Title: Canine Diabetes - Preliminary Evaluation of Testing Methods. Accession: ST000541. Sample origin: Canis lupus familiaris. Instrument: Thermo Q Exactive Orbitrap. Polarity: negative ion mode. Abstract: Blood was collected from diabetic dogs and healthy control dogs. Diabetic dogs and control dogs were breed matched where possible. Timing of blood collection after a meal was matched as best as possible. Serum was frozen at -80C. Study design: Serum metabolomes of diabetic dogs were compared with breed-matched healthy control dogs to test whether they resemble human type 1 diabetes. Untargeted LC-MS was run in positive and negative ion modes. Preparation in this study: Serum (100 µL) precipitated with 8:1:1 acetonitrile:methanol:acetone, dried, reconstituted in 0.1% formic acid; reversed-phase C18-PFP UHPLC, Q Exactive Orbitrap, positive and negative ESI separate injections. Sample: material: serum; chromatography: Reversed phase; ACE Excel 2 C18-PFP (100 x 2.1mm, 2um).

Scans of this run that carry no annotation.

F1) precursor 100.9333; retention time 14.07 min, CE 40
83.9304 / 1, 92.0857 / 2, 100.9334 / 100

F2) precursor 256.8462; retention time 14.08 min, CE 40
99.9257 / 7, 116.9285 / 100

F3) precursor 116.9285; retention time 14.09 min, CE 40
92.0818 / 1, 99.9258 / 34, 100.9260 / 1, 116.9286 / 100

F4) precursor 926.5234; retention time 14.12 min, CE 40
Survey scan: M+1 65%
92.0819 / 3, 92.0860 / 2, 99.9254 / 8, 116.9287 / 100, 200.0896 / 2, 556.3627 / 3

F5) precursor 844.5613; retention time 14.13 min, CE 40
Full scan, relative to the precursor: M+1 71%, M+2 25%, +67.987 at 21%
69.0191 / 45, 78.9586 / 93, 92.0852 / 71, 148.8777 / 48, 189.2443 / 48, 218.0059 / 53, 250.7509 / 51, 303.2311 / 100, 431.0246 / 56, 501.0942 / 59

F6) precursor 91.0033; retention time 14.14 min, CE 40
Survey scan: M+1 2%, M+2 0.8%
63.8676 / 56, 65.0142 / 100, 69.4185 / 54

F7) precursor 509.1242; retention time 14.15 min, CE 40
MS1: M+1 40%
92.0797 / 18, 92.0861 / 100, 99.9259 / 70, 175.9245 / 10, 177.9032 / 21, 177.9391 / 21, 179.9197 / 10, 311.8540 / 10, 440.1273 / 10, 509.1231 / 36

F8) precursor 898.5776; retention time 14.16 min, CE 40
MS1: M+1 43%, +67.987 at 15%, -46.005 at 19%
92.0807 / 43, 92.0870 / 75, 112.9856 / 73, 116.9286 / 100, 360.7429 / 11, 466.3630 / 11, 528.9012 / 12, 541.4918 / 13

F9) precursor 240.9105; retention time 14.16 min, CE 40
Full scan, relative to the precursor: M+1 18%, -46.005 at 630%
64.0460 / 19, 66.9726 / 18, 92.0827 / 26, 150.9159 / 100, 172.0148 / 21

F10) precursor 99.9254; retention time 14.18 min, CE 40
68.0282 / 1, 83.9306 / 1, 97.9311 / 7, 99.9258 / 100

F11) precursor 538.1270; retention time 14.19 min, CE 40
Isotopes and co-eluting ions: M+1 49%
64.9233 / 18, 99.9259 / 100, 118.9241 / 27, 199.7681 / 20, 228.8706 / 19, 359.6988 / 19, 395.9958 / 19

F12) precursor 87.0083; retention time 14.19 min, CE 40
50.7872 / 10, 53.0414 / 12, 70.4473 / 12, 72.7000 / 11, 77.4664 / 13, 87.0084 / 100

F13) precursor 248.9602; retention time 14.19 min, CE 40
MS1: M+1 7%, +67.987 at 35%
50.0803 / 14, 61.0030 / 21, 76.0681 / 16, 112.9852 / 100

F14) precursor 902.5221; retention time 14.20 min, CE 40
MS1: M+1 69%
92.0835 / 9, 99.9259 / 4, 116.9285 / 100, 784.0156 / 2, 871.1577 / 2

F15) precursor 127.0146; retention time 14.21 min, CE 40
52.9326 / 100, 76.0990 / 77, 100.9989 / 92

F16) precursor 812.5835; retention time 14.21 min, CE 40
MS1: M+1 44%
78.9588 / 87, 92.0856 / 100, 148.1476 / 49, 278.3145 / 42, 292.8554 / 43, 303.2331 / 73, 572.0091 / 49, 653.5125 / 47, 752.5621 / 54, 790.3568 / 45

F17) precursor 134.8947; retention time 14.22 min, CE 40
99.9258 / 8, 134.8947 / 100

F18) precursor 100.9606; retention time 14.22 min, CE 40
83.9306 / 9, 100.9607 / 100

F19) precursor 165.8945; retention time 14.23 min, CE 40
92.0824 / 100, 96.9694 / 25, 116.9289 / 33, 121.9047 / 18, 124.8668 / 14, 136.8913 / 16, 149.0095 / 25

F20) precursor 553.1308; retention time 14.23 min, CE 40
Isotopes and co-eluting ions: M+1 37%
116.9285 / 100, 142.1062 / 13, 189.0930 / 14, 461.3601 / 14

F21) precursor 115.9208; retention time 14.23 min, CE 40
97.9311 / 8, 99.9258 / 100

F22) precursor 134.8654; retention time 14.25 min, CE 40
99.9257 / 33, 134.8657 / 100

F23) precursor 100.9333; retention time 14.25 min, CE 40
83.9304 / 1, 92.0856 / 2, 100.9334 / 100

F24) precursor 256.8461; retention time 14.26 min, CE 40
99.9258 / 11, 116.9286 / 100

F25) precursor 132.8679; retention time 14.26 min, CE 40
51.0013 / 1, 91.0300 / 1, 92.0833 / 1, 97.9307 / 1, 115.9206 / 1, 132.8679 / 100

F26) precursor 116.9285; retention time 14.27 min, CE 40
99.9258 / 34, 116.9286 / 100

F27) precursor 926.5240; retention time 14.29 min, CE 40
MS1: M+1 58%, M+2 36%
92.0836 / 5, 99.9259 / 10, 116.9286 / 100

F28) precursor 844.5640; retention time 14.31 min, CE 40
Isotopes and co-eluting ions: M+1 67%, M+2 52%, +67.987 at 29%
76.1040 / 54, 78.9582 / 88, 110.9006 / 63, 156.8512 / 59, 283.2646 / 100, 303.2330 / 98, 543.6170 / 77

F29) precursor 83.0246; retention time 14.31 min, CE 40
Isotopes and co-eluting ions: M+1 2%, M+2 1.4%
66.9585 / 1, 83.0247 / 100

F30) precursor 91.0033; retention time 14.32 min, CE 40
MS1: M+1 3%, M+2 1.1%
61.8849 / 53, 65.0139 / 100, 66.9206 / 52, 72.0042 / 51, 73.1048 / 55

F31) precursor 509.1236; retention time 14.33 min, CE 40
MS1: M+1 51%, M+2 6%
92.0811 / 75, 92.0878 / 37, 99.9256 / 100, 115.9212 / 13, 173.9452 / 10, 176.8960 / 13, 177.9038 / 22, 177.9402 / 11, 177.9998 / 10, 509.1245 / 38

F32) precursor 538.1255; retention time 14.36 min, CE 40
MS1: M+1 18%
92.9738 / 17, 99.9258 / 100, 118.9235 / 26, 121.9284 / 17, 215.7791 / 15, 240.8942 / 18, 319.2736 / 18, 381.4461 / 18, 387.2563 / 15, 445.2788 / 16

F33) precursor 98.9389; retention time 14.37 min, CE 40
71.0133 / 2, 98.9390 / 100

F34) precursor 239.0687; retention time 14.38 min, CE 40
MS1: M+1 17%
91.0221 / 9, 93.0010 / 12, 115.9208 / 7, 116.9285 / 29, 155.0205 / 7, 194.9055 / 8, 195.0281 / 8, 207.0412 / 41, 223.0296 / 85, 239.0677 / 100

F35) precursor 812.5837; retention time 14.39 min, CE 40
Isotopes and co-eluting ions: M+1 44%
78.9585 / 26, 92.0861 / 42, 138.9011 / 21, 265.9861 / 20, 303.2318 / 100, 655.8605 / 23

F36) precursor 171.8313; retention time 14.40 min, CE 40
92.0828 / 65, 99.9258 / 61, 115.9206 / 24, 134.8654 / 100, 136.8625 / 69, 146.1926 / 15

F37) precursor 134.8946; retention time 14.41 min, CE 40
99.9257 / 7, 134.8946 / 100

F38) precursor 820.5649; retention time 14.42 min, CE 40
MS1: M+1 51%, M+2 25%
132.1720 / 19, 279.2339 / 100, 740.1186 / 24, 770.5667 / 34

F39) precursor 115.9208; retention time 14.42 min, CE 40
97.9312 / 10, 99.9258 / 100

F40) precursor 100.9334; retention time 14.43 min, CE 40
83.9304 / 1, 92.0827 / 2, 100.9334 / 100

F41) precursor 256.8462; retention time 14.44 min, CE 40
99.9259 / 9, 116.9286 / 100

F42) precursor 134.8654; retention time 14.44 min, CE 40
99.9257 / 32, 134.8657 / 100

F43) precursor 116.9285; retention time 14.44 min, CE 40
99.9258 / 34, 100.9257 / 1, 116.9286 / 100

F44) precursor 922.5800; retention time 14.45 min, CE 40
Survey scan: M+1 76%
92.0844 / 13, 112.9860 / 100, 116.1421 / 10, 158.1427 / 10, 392.7851 / 10, 834.1152 / 13

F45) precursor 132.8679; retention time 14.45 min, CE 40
65.0141 / 2, 91.0296 / 1, 132.8680 / 100

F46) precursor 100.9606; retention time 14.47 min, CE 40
83.9306 / 10, 92.0842 / 16, 100.9608 / 100

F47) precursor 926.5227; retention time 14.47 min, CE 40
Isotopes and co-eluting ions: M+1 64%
99.9261 / 8, 116.9286 / 100

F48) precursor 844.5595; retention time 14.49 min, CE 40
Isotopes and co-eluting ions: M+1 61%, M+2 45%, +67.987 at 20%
78.9587 / 40, 92.0811 / 32, 283.2650 / 46, 303.2313 / 61, 794.5708 / 100

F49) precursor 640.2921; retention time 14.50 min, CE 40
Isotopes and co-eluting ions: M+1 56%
99.9258 / 4, 116.9285 / 100, 135.1512 / 3, 155.1749 / 4, 156.2030 / 3, 248.2984 / 3, 249.1617 / 3, 260.9005 / 3, 356.1094 / 3

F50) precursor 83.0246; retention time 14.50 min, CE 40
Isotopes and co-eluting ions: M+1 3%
66.9588 / 1, 68.0011 / 2, 83.0247 / 100

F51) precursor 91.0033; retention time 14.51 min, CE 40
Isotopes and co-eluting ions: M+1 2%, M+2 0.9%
54.2014 / 87, 56.8827 / 90, 65.0140 / 93, 65.0963 / 93, 76.6783 / 87, 77.4322 / 100, 82.7881 / 97, 85.5604 / 95

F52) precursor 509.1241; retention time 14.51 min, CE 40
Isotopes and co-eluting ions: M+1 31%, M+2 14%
92.0810 / 95, 92.0875 / 81, 99.9260 / 100, 100.9338 / 27, 105.9130 / 16, 156.9722 / 14, 177.9039 / 32, 177.9392 / 34, 509.1243 / 72

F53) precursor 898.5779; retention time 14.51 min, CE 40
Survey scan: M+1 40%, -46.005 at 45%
79.9050 / 10, 92.0846 / 40, 112.9860 / 64, 116.9287 / 100, 574.6130 / 9, 650.4510 / 8, 665.0901 / 9, 796.3577 / 10

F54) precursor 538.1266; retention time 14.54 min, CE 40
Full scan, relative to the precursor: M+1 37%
92.0842 / 100, 99.9258 / 56, 118.9242 / 14, 144.8852 / 8

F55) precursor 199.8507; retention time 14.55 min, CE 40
69.9820 / 3, 92.0841 / 45, 99.9257 / 67, 111.0970 / 3, 117.0358 / 3, 163.0705 / 3, 199.8519 / 100

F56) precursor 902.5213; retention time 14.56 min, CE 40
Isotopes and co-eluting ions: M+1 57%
92.0816 / 2, 92.0878 / 2, 99.9257 / 6, 116.9286 / 100

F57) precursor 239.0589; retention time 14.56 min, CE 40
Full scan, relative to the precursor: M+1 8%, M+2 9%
74.9904 / 18, 90.0126 / 4, 91.0218 / 6, 92.0840 / 30, 116.9286 / 7, 119.1157 / 4, 149.0094 / 6, 194.9057 / 6, 207.0409 / 6, 223.0286 / 100

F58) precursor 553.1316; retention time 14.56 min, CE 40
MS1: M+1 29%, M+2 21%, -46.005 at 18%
79.0748 / 13, 99.9258 / 18, 116.9287 / 100, 193.8680 / 12, 282.8923 / 11, 483.3480 / 13

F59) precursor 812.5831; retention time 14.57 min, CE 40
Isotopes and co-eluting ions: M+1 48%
78.9587 / 22, 92.0843 / 100, 116.1015 / 8, 448.9010 / 9, 641.4047 / 10, 752.5524 / 12

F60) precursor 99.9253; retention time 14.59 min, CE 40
83.9303 / 1, 97.9311 / 7, 99.9258 / 100

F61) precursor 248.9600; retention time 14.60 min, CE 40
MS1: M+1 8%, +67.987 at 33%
57.3717 / 19, 66.7734 / 16, 70.2620 / 19, 112.9860 / 100, 127.6711 / 18, 151.6083 / 20, 205.8761 / 18

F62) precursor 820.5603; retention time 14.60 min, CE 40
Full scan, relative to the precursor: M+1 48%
78.9585 / 74, 85.8813 / 45, 230.9193 / 48, 279.2341 / 100, 283.2626 / 71, 316.0891 / 60, 324.3102 / 50, 365.1492 / 48, 709.8343 / 48, 761.9117 / 53

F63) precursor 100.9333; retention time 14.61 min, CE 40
83.9304 / 1, 92.0818 / 2, 92.0881 / 1, 100.9334 / 100

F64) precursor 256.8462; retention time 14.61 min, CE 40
92.0845 / 4, 99.9254 / 7, 116.9286 / 100

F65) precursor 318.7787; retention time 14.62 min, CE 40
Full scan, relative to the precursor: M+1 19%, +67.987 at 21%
92.0840 / 11, 99.9257 / 16, 199.8515 / 100, 249.0381 / 12

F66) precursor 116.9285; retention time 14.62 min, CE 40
99.9258 / 35, 100.9260 / 1, 116.9286 / 100

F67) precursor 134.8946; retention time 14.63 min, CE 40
99.9257 / 7, 134.8946 / 100

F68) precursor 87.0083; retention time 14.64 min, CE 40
59.9474 / 17, 72.0112 / 14, 87.0084 / 100

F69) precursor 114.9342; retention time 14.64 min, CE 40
68.9954 / 1, 97.9311 / 32, 114.9342 / 100

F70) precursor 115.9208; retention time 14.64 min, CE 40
97.9312 / 9, 99.9258 / 100

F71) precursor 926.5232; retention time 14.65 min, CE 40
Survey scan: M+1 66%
92.0819 / 6, 99.9257 / 8, 116.9286 / 100

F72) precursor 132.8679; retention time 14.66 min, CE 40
65.0139 / 3, 67.0295 / 1, 91.0297 / 1, 92.0830 / 1, 97.9315 / 1, 106.0409 / 1, 132.8680 / 100

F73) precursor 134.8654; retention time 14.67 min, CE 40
99.9257 / 25, 134.8657 / 100

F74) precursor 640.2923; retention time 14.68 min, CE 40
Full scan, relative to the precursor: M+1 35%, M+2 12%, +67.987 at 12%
99.9258 / 6, 116.9286 / 100

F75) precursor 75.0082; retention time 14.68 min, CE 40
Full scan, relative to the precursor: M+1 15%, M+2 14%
58.5065 / 6, 75.0082 / 100

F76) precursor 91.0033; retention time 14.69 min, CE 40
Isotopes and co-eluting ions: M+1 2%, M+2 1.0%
64.9917 / 58, 65.0139 / 100

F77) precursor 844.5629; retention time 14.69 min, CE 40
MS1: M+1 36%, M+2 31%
78.9585 / 19, 92.0810 / 100, 92.0875 / 97, 177.8905 / 15, 283.2646 / 56, 294.1434 / 16, 303.2337 / 40, 482.5171 / 18, 550.3875 / 17, 794.5789 / 30

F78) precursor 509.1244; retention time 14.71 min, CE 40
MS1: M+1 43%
92.0836 / 26, 99.9255 / 100, 100.9335 / 20, 176.8949 / 22, 176.9323 / 16, 177.9032 / 32, 177.9400 / 19, 211.2141 / 14, 224.1967 / 16, 509.1243 / 22

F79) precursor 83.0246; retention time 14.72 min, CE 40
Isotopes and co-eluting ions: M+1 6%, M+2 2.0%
66.9586 / 1, 68.0009 / 1, 72.9033 / 1, 83.0246 / 100

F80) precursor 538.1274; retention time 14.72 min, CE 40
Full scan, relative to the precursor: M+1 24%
54.9764 / 15, 92.0843 / 18, 99.9257 / 100, 102.9290 / 22, 118.9241 / 30, 469.1931 / 18

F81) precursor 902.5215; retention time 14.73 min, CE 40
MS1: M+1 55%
92.0818 / 10, 92.0881 / 4, 99.9258 / 8, 116.9286 / 100

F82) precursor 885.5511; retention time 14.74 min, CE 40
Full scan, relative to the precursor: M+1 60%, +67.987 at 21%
78.9585 / 100, 92.0819 / 29, 92.0866 / 29, 116.9285 / 46, 176.8603 / 21, 283.2665 / 37, 284.7285 / 24, 357.6712 / 24, 561.0500 / 25, 885.5514 / 52

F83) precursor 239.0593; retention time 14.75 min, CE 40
74.9903 / 17, 91.0217 / 13, 92.0857 / 4, 93.0010 / 15, 116.9286 / 4, 149.0098 / 8, 206.9976 / 7, 223.0081 / 4, 223.0291 / 100

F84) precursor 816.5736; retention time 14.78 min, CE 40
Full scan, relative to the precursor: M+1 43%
116.9284 / 20, 129.1145 / 20, 144.0995 / 19, 166.9552 / 21, 236.2462 / 20, 269.2498 / 36, 279.2324 / 100, 506.5114 / 23, 784.5096 / 24

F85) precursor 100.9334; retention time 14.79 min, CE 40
83.9305 / 2, 92.0861 / 2, 100.9334 / 100

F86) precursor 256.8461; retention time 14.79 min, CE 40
92.0815 / 6, 92.0876 / 4, 99.9257 / 9, 116.9286 / 100

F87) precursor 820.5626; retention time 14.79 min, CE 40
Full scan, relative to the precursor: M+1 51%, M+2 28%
78.9591 / 15, 92.0814 / 21, 92.0861 / 25, 148.8328 / 15, 194.9818 / 14, 279.2340 / 100, 283.2650 / 29, 567.4835 / 17, 638.8904 / 19

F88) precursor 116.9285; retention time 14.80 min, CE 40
99.9258 / 34, 100.9257 / 1, 116.9285 / 100

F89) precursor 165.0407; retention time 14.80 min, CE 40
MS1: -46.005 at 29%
66.0092 / 4, 74.9901 / 11, 82.0408 / 4, 91.0218 / 5, 92.0810 / 18, 92.0875 / 15, 93.0014 / 6, 116.9286 / 6, 149.0095 / 100, 165.0408 / 10

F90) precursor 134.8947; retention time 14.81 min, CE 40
99.9257 / 8, 134.8946 / 100

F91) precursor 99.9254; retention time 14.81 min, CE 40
69.0948 / 1, 83.9306 / 1, 92.0820 / 6, 94.0865 / 1, 97.9313 / 8, 99.9258 / 100

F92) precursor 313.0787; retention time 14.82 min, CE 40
74.9901 / 43, 91.0217 / 100, 92.0846 / 33, 93.0013 / 35, 93.0809 / 7, 246.8448 / 8

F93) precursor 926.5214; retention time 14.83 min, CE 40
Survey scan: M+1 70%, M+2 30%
99.9256 / 6, 116.9286 / 100

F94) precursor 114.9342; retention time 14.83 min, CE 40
97.9311 / 37, 114.9342 / 100

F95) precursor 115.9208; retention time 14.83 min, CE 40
97.9311 / 8, 99.9258 / 100

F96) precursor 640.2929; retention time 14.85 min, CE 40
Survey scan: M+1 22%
73.9446 / 3, 92.0816 / 6, 99.9250 / 5, 116.9287 / 100, 148.9587 / 4, 260.1309 / 4, 408.0193 / 3, 546.5754 / 5

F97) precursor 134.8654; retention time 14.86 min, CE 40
99.9257 / 34, 134.8657 / 100

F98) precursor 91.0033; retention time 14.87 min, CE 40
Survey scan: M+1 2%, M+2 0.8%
50.0028 / 49, 51.4209 / 49, 57.3030 / 50, 61.6347 / 49, 65.0139 / 100, 66.6639 / 58

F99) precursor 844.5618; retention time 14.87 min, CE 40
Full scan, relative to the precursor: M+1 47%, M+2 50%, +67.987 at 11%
78.9585 / 55, 92.0805 / 21, 92.0856 / 40, 190.2184 / 19, 283.2651 / 100, 303.2337 / 78, 398.1043 / 19, 751.3618 / 20, 779.4625 / 21, 794.5778 / 43

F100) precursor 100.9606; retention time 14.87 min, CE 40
83.9302 / 8, 100.9608 / 100
